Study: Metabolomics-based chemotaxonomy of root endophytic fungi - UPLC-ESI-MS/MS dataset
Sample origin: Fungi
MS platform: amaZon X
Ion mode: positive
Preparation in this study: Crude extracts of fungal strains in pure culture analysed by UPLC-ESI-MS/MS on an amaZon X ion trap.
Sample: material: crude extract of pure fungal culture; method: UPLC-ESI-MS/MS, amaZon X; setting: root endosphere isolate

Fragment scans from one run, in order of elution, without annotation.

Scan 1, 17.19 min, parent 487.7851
217.0158[19%] / 221.1294[17%] /
264.0808[30%] / 291.0872[22%] /
303.0988[26%] / 305.1323[100%] /
332.1762[80%] / 333.1885[27%] /
375.0441[17%] / 426.3545[19%] /
429.2901[91%] / 430.3395[18%] /
439.4329[18%] / 441.2920[20%] /
443.2871[25%] / 469.3564[17%] /
471.4084[25%] / 485.3112[18%]

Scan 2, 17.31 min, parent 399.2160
121.1451[18%] / 130.0552[22%] /
147.0797[57%] / 154.9596[17%] /
158.1156[17%] / 184.9595[21%] /
198.9634[32%] / 217.1107[20%] /
296.3132[18%] / 298.9374[25%] /
299.1707[100%] / 310.2611[31%] /
311.2856[96%] / 312.3752[18%] /
327.3253[18%] / 341.2638[77%] /
351.0589[18%] / 369.0971[18%]

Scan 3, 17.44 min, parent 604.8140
320.3211[11%] / 345.2124[6%] /
405.2809[6%] / 449.2127[7%] /
450.2783[8%] / 456.4138[8%] /
479.3188[21%] / 484.3515[6%] /
485.3963[47%] / 486.3914[24%] /
487.3652[9%] / 499.4535[12%] /
561.3546[9%] / 562.3995[16%] /
586.3646[100%] / 587.3849[52%] /
588.3774[9%] / 603.3068[9%]

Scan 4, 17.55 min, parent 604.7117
281.0682[5%] / 320.3603[11%] /
344.2368[5%] / 363.1409[6%] /
405.1427[8%] / 433.2846[6%] /
449.2398[5%] / 450.3278[8%] /
479.2588[17%] / 485.3342[40%] /
486.3062[12%] / 487.2972[7%] /
492.4455[6%] / 561.3240[7%] /
562.4321[9%] / 586.3766[100%] /
587.3654[41%] / 588.3835[7%]

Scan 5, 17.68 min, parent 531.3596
259.0802[30%] / 347.1497[30%] /
349.1150[100%] / 469.1835[28%] /
473.3438[45%] / 474.3478[35%] /
482.3546[28%] / 483.3078[38%] /
485.2760[61%] / 487.2145[65%] /
495.4615[41%] / 509.7262[29%] /
511.2394[71%] / 512.3329[40%] /
515.1517[40%] / 516.2862[35%] /
522.1106[32%] / 529.3448[61%]

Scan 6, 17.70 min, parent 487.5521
264.0761[27%] / 305.1315[76%] /
315.1679[29%] / 332.1684[100%] /
333.3130[24%] / 339.0411[23%] /
344.1402[24%] / 367.2727[23%] /
373.2090[33%] / 429.2716[70%] /
441.1312[48%] / 445.0169[24%] /
447.1816[25%] / 464.3633[27%] /
464.8076[22%] / 465.7899[27%] /
471.3492[32%] / 485.3409[30%]

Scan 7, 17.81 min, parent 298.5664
113.0846[57%] / 189.1780[17%] /
211.0003[19%] / 211.8953[17%] /
213.0169[9%] / 221.1153[30%] /
226.2721[23%] / 227.9906[100%] /
243.9238[5%] / 245.1154[31%] /
253.1140[19%] / 254.9407[22%] /
257.8345[48%] / 261.2711[15%] /
270.3027[24%] / 270.7779[11%] /
273.7917[5%] / 276.2342[82%]

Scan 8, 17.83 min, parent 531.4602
349.0793[85%] / 362.0977[42%] /
419.9297[50%] / 450.3053[44%] /
454.8884[58%] / 483.3752[57%] /
485.2689[79%] / 486.1172[55%] /
488.3363[43%] / 496.1989[50%] /
502.5013[49%] / 511.4009[53%] /
512.3958[100%] / 513.3600[52%] /
514.4563[72%] / 515.2786[74%] /
520.5331[71%] / 529.4733[48%]

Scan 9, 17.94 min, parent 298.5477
128.0841[36%] / 129.1248[100%] /
148.9591[98%] / 186.9138[92%] /
199.8971[50%] / 212.9904[30%] /
237.1842[34%] / 255.0848[100%] /
256.0265[54%] / 268.1782[50%] /
270.1146[76%] / 273.7090[62%] /
275.8666[58%] / 281.1332[79%] /
285.7406[86%] / 293.7405[38%] /
294.0248[50%] / 296.7009[71%]

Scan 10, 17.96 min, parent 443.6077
252.7720[100%] / 253.7632[60%] /
330.0974[53%] / 344.3096[61%] /
363.1685[55%] / 367.3829[66%] /
379.9611[64%] / 381.0234[93%] /
391.3968[70%] / 397.3927[56%] /
398.9139[84%] / 402.7170[61%] /
403.4627[74%] / 406.0789[86%] /
408.2393[86%] / 413.9848[90%] /
419.4019[70%] / 425.2167[94%]

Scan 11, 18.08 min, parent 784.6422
414.2763[49%] / 500.6880[56%] /
599.5564[64%] / 645.5109[56%] /
677.2102[47%] / 683.5222[50%] /
687.3414[51%] / 736.2734[54%] /
741.6052[100%] / 747.1485[76%] /
749.3037[78%] / 759.8060[78%] /
762.6331[65%] / 764.5100[66%] /
765.1455[80%] / 765.8422[74%] /
766.4297[50%] / 782.5563[58%]

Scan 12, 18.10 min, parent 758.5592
282.8681[16%] / 299.0358[20%] /
300.2894[16%] / 414.9430[17%] /
502.3051[23%] / 503.0171[31%] /
520.0789[15%] / 576.4955[17%] /
598.4788[16%] / 626.2897[20%] /
696.3799[17%] / 715.3657[16%] /
720.2888[15%] / 727.4238[16%] /
738.5375[100%] / 739.4496[82%] /
741.0262[16%] / 741.6602[25%]
